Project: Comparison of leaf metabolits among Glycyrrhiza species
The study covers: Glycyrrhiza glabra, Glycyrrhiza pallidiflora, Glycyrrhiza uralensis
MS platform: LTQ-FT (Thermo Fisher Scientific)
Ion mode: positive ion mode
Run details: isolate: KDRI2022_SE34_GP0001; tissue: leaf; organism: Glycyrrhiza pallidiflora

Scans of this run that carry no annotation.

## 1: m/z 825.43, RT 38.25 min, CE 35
289.30 28
365.25 27
411.31 102
433.35 150
439.23 119
451.33 999
469.20 945
486.81 31
559.41 26
609.33 197
627.21 878
644.30 26
644.92 207
807.38 33

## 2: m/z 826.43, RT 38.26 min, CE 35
411.31 112
433.35 118
439.28 155
451.30 911
452.33 220
469.22 999
470.34 197
486.94 45
609.25 175
627.24 885
628.36 209
644.96 255
645.97 55
662.91 47

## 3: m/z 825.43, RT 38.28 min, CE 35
275.27 27
289.26 26
365.26 36
411.31 117
423.34 25
433.37 123
439.35 133
451.27 916
469.18 999
486.70 47
591.33 31
609.29 178
627.22 847
645.01 221

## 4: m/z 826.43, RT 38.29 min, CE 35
275.16 33
289.27 29
411.26 112
433.36 126
439.27 142
451.28 832
453.34 27
469.22 999
487.13 38
591.27 30
609.26 165
627.20 883
644.86 261
662.80 39

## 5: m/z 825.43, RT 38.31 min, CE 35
275.27 28
289.16 38
365.28 32
405.37 27
411.26 123
433.34 142
439.24 158
451.24 957
453.25 32
469.20 999
609.24 181
627.22 833
644.92 232
662.87 29

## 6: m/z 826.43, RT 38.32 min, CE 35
275.26 29
289.24 28
365.30 27
411.30 111
433.35 115
439.26 139
451.27 891
469.22 999
486.95 38
591.30 32
609.24 162
627.23 854
644.88 268
663.00 34

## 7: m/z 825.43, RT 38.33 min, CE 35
289.21 29
405.46 28
411.30 123
433.41 133
439.23 142
451.22 901
453.31 28
469.21 999
591.23 28
609.32 166
626.72 62
627.35 799
644.28 32
644.97 197

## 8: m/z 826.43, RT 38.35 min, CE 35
411.27 124
433.33 129
439.34 144
451.27 911
452.23 48
469.22 999
470.30 53
486.85 37
559.30 33
609.26 180
627.24 894
628.29 68
644.89 270
695.69 35

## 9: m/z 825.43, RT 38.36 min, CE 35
275.22 32
289.14 39
365.21 33
411.25 118
433.39 129
439.35 155
451.29 910
469.27 999
486.94 37
591.28 29
609.27 166
627.18 857
644.89 199
662.80 35

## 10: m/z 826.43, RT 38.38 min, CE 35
411.26 108
433.31 124
439.25 128
451.26 854
452.29 169
469.22 999
470.24 142
486.81 58
609.30 148
627.21 833
628.27 171
644.95 186
751.51 56
752.40 74

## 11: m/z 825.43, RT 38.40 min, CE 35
289.16 33
405.39 41
411.24 118
433.39 133
439.35 164
451.34 963
469.24 999
559.23 81
591.34 39
609.28 177
627.20 869
644.92 217
662.74 38
781.45 49

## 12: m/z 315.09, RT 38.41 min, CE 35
167.11 50
175.09 21
255.07 70
259.13 39
283.11 197
287.14 25
300.07 999
301.07 106

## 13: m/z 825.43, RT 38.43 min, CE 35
275.21 44
289.26 64
411.30 122
433.36 150
439.20 124
451.25 933
469.22 999
559.33 216
609.21 189
627.17 860
644.86 267
780.46 84
781.34 100
807.30 44

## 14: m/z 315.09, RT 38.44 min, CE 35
167.04 46
175.03 22
255.14 78
259.16 43
283.09 207
287.12 34
300.09 999
301.10 95

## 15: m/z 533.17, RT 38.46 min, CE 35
285.13 999
315.15 27
371.11 210

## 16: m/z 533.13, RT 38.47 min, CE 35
285.10 999
315.16 22
371.18 157

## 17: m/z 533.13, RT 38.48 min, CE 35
285.10 999
315.18 21
371.08 151

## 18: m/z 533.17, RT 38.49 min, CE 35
285.10 999
371.10 125

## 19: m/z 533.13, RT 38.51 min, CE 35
285.12 999
371.14 102

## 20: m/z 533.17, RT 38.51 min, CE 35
285.14 999
371.09 98

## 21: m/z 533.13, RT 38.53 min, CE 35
285.12 999
371.07 76

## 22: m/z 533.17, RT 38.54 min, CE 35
285.11 999
371.08 87

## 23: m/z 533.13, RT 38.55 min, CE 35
285.08 999
371.15 67

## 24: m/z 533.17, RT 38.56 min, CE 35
285.12 999
371.14 71

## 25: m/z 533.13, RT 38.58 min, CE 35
285.14 999
371.14 57

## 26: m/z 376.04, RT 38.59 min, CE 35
307.98 999

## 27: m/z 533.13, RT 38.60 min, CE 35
285.12 999
371.07 43

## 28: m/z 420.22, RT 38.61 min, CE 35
126.98 115
137.12 999
145.05 39
154.11 117
230.99 431
245.20 43
248.26 170
248.98 878
263.20 35
266.00 66
284.02 963
349.23 54
367.16 79
385.17 55

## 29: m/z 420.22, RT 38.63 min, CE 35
127.02 95
137.14 990
145.10 48
154.02 126
230.43 59
231.08 310
245.18 25
248.99 999
263.20 38
266.06 58
284.12 999
349.18 74
367.19 66
385.10 54

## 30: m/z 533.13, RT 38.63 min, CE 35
285.09 999
371.16 28

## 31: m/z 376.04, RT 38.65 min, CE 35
307.99 999

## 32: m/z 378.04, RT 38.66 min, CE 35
309.95 999

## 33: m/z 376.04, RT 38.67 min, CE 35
307.94 999

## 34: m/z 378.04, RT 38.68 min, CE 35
309.95 999

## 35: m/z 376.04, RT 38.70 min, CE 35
307.94 999

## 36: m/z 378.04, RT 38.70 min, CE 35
309.99 999

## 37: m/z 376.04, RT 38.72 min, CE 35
307.97 999

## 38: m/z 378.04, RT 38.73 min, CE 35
309.98 999

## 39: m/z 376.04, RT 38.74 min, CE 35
307.97 999

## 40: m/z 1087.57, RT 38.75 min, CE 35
647.27 128
649.43 105
651.25 94
665.54 116
667.33 90
679.19 999
862.17 420
863.22 141
893.05 94
906.73 92
1043.35 504
1057.36 127
1065.47 116
1069.47 359

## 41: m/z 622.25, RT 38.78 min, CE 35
339.28 327
357.17 222
379.16 160
411.34 999
419.21 136
459.24 200
561.03 145
562.08 130
587.23 395
594.35 136
600.00 160
603.57 338
604.83 289
605.61 128

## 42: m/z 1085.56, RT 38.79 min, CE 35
394.56 280
593.19 225
743.52 211
747.88 222
777.88 230
794.60 324
799.32 333
801.70 245
869.42 300
887.54 233
923.26 314
1014.55 472
1041.48 999
1067.20 657

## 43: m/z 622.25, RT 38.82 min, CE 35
339.32 355
357.09 544
395.24 198
410.40 191
411.32 999
459.14 327
460.25 224
562.33 195
577.44 435
591.40 211
594.36 206
603.61 440
604.52 578
605.32 195

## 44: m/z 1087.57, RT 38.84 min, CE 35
471.45 186
649.09 142
651.03 281
663.45 183
665.30 203
679.25 999
862.21 582
863.35 327
871.52 155
967.48 141
1041.53 187
1043.43 359
1057.46 335
1069.53 671

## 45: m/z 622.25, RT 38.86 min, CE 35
339.23 234
411.33 999
460.27 439
499.95 253
509.89 329
558.27 229
577.37 300
578.43 303
586.98 367
589.98 412
603.46 436
604.17 546
607.29 443
613.07 259

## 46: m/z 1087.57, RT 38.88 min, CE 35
535.16 212
627.27 197
665.14 284
679.39 819
839.43 248
862.19 391
909.21 189
925.41 286
1001.49 213
1041.29 184
1043.60 698
1057.35 483
1067.38 191
1069.27 999

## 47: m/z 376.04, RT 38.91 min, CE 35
307.96 999

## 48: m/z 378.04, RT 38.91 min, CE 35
309.96 999

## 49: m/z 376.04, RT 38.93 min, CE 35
307.96 999

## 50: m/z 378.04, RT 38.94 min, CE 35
310.00 999

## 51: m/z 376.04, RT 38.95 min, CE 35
307.94 999

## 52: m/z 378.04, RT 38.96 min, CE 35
309.99 999

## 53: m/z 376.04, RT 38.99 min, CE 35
307.96 999

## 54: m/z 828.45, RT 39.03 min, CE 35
407.25 85
413.17 127
435.25 211
441.26 226
453.23 999
454.35 76
471.21 987
565.27 72
611.22 172
615.25 166
629.13 682
647.02 196
783.29 90
809.52 78

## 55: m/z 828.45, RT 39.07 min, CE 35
407.22 99
413.32 132
435.31 217
441.25 242
453.23 904
454.27 74
471.18 999
611.25 177
615.33 137
629.20 664
646.90 194
753.36 74
783.39 124
809.31 93

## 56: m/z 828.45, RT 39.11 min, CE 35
435.26 247
441.21 214
453.27 999
454.32 435
471.16 924
472.21 352
615.40 165
629.19 740
630.25 371
696.53 195
753.25 352
783.44 189
784.39 170
810.22 404

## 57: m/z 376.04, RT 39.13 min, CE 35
307.97 999

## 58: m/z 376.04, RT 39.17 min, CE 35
307.99 999

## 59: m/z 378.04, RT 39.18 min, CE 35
309.98 999

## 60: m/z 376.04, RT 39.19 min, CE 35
307.95 999
